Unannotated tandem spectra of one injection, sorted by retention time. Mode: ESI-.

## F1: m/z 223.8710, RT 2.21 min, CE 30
161.883	100
61.987	65
223.871	4

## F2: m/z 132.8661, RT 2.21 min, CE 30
132.866	100
115.002	1
71.012	1

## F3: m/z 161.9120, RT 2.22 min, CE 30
115.919	100
61.987	50
161.912	23

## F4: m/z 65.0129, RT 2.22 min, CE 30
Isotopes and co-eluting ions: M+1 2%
65.013	100
64.005	2

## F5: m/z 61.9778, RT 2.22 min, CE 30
61.987	100

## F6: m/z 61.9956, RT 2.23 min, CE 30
61.987	100

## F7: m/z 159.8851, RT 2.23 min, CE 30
61.987	100
159.885	43
113.925	7

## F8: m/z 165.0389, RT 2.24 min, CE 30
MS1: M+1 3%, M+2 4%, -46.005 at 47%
121.028	100
150.031	15
136.024	13
165.038	12

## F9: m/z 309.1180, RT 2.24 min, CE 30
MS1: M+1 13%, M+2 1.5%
101.059	100
301.923	18
68.073	12
122.003	12

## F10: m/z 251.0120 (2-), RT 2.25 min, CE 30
61.987	100
79.956	48
211.033	37
251.011	33
188.902	25
203.521	12
422.068	9
342.108	6
211.534	5

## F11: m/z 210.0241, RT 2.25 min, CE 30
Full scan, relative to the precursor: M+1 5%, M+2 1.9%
61.987	100
99.046	6
166.888	5
79.395	5
54.694	5
108.154	5

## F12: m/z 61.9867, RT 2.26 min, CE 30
61.987	100

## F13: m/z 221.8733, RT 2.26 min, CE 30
159.885	100
61.987	58
221.874	4

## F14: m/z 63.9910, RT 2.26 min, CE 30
63.991	100
61.959	1

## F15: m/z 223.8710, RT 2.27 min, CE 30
161.883	100
61.987	62
223.870	5

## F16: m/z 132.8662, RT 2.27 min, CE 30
132.866	100
115.001	1
71.012	1
111.071	1

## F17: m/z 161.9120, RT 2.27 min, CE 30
115.919	100
61.987	43
161.912	25

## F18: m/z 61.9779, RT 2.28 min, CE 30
61.987	100

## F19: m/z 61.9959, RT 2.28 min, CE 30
61.987	100

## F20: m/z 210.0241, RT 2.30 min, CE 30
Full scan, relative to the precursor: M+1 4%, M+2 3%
61.987	100
200.484	12
193.372	7
111.664	7
119.231	7
53.599	7
77.706	7
90.826	7
53.545	7

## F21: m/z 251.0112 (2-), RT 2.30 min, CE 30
61.987	100
188.902	27
79.956	15
211.033	13
251.011	10

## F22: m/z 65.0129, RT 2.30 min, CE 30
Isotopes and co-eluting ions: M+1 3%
65.013	100
54.800	1

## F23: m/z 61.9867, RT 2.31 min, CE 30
61.987	100

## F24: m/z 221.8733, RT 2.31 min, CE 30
159.885	100
61.987	66
221.874	5

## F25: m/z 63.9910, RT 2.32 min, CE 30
63.991	100

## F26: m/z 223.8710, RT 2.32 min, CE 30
161.883	100
61.987	61
223.871	4

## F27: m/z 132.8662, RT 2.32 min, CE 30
132.866	100
115.002	2
56.746	1
57.837	1
125.781	1

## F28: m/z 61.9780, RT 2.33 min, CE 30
61.987	100

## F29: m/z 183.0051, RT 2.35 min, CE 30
112.984	100
67.075	61
61.987	61
80.990	59

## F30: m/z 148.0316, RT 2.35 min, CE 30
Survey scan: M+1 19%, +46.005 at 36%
59.012	100
109.253	76
63.621	76
111.220	68
71.427	66
130.032	65
50.146	64

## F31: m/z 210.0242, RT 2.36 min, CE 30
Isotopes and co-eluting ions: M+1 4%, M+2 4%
61.987	100
202.124	13
149.251	9
157.330	9
162.577	9
74.663	8

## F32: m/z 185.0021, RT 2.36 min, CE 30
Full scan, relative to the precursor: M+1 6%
167.033	100
119.307	78

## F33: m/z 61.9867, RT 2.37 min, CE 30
61.987	100

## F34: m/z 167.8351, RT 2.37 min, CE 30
132.866	100
167.835	20

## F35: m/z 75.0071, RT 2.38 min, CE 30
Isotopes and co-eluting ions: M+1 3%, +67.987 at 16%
75.007	100
50.803	5
57.738	4

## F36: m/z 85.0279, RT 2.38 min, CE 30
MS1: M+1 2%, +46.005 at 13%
76.375	100
50.552	90

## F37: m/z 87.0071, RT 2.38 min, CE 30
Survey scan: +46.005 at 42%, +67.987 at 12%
87.007	100

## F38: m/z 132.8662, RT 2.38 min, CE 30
132.866	100
115.002	1
71.012	1

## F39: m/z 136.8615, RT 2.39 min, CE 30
136.861	100
53.284	2

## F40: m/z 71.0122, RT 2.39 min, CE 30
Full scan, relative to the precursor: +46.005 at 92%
71.012	100
69.159	10
62.543	9

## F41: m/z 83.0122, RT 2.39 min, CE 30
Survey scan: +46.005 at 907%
83.012	100
58.564	88

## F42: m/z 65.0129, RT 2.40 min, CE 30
65.013	100
62.890	1

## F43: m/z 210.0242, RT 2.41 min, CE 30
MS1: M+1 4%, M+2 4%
61.987	100
87.007	98
84.008	23
116.948	19

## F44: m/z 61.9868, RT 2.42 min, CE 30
61.987	100

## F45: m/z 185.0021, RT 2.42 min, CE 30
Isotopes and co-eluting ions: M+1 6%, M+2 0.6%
147.029	100
162.669	65
176.710	50
54.712	48
91.164	45

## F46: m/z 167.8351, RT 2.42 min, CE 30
132.866	100
167.835	21

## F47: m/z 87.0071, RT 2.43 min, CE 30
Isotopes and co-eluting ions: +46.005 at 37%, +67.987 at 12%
87.007	100
77.607	10
56.118	10
52.121	10
81.180	10

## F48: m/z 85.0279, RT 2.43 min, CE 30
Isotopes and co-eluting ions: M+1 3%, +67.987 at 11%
63.467	100
75.600	82
62.371	81
50.094	79
50.973	79
73.326	77

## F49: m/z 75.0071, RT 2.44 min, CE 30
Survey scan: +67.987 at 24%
75.007	100
60.591	4
56.388	4
71.372	4

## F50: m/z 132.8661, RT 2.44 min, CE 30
132.866	100
115.002	1

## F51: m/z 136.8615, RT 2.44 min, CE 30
136.861	100
59.010	1

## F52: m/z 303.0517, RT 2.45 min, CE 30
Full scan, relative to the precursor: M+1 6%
303.052	100
173.025	8
215.035	4
129.017	3
85.009	3

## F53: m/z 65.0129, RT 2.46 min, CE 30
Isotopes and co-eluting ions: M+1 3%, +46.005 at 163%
65.013	100
64.944	2
64.005	1

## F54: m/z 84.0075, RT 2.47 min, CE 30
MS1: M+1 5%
83.452	100

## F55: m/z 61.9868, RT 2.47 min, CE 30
61.987	100

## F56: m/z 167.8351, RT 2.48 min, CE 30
132.866	100
167.835	22

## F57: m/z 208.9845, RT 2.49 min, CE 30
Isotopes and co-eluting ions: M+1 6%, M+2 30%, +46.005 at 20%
71.539	100
152.845	99

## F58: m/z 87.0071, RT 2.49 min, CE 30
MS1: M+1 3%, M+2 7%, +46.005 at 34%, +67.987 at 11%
87.007	100
59.930	10

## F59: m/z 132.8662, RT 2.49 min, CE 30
132.866	100
115.002	1
71.012	1

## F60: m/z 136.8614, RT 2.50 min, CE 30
136.861	100
136.890	25
137.023	17

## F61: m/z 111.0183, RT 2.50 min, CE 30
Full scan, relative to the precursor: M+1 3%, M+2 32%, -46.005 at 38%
111.018	100
83.012	15
104.489	10
96.568	9
58.182	9
52.327	9
56.502	8

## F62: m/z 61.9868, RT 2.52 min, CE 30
61.987	100

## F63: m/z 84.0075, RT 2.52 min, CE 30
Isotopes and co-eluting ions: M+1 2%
75.641	100
79.787	99
67.362	98

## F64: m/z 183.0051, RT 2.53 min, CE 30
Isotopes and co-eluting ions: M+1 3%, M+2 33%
112.984	100
68.994	32
84.079	23
55.940	20

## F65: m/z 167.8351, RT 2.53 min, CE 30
132.866	100
167.835	20

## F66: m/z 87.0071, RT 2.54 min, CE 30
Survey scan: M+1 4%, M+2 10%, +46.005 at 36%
87.007	100

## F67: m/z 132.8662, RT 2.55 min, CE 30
132.866	100
115.002	2
97.887	1

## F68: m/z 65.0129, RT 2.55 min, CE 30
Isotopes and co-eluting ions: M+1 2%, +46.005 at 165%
65.013	100
64.005	2
64.944	2

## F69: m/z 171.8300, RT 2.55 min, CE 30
136.861	100
134.864	98
171.830	47
142.013	3

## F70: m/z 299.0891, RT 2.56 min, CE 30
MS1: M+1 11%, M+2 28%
59.654	100
76.868	82
76.034	76
57.265	72

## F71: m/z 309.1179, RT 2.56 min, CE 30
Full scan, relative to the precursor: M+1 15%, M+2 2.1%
101.059	100
86.830	17
115.678	15
176.566	14
169.758	14
73.021	13
60.120	12

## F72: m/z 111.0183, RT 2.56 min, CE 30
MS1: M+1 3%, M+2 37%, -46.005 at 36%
111.018	100
70.765	10
83.012	9

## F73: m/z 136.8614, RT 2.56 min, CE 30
136.861	100
137.023	20
136.890	20
137.034	3

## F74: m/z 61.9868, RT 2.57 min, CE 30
61.987	100

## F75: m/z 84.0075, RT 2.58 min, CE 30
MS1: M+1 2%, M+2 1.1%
51.932	100
63.055	84

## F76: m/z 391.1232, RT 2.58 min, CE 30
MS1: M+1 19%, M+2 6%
189.055	100
209.626	23
66.680	20

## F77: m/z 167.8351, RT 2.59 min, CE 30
132.866	100
167.835	21

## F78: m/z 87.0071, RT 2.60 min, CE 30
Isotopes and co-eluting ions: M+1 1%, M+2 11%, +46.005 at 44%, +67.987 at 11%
87.007	100
78.833	9
83.210	9

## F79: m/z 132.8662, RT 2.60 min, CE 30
132.866	100
115.002	1
71.012	1
78.085	1

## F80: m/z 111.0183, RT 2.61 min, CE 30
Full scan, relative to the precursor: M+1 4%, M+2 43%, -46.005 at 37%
111.018	100
83.012	13
53.675	9
70.831	8
51.257	8
51.850	8

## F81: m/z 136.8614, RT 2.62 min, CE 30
136.861	100
137.023	16
136.890	13

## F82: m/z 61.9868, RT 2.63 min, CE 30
61.987	100

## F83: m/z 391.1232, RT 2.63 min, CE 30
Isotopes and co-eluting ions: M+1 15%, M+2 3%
198.249	100
189.055	77
56.950	28

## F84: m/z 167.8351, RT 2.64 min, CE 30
132.866	100
167.835	22

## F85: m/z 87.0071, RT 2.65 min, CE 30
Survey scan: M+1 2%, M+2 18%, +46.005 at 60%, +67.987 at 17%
87.007	100
55.144	12
65.292	11

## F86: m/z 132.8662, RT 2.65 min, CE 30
132.866	100
115.002	2
71.012	1
84.048	1
66.067	1

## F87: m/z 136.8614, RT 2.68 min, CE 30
136.861	100
51.075	2

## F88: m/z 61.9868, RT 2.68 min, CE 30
61.987	100

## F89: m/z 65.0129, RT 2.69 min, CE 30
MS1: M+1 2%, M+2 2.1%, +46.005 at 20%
65.013	100
64.944	2
64.005	2

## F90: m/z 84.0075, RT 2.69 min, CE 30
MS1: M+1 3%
84.007	100
55.280	92
60.721	87

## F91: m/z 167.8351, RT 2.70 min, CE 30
132.866	100
167.835	20

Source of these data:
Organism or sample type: Homo sapiens
Instrument: Thermo Q Exactive Plus Orbitrap
Sample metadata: time: time point 5; material: jejunum lumen supernatant; method: HILIC, negative mode; factor: Time point 5
Study: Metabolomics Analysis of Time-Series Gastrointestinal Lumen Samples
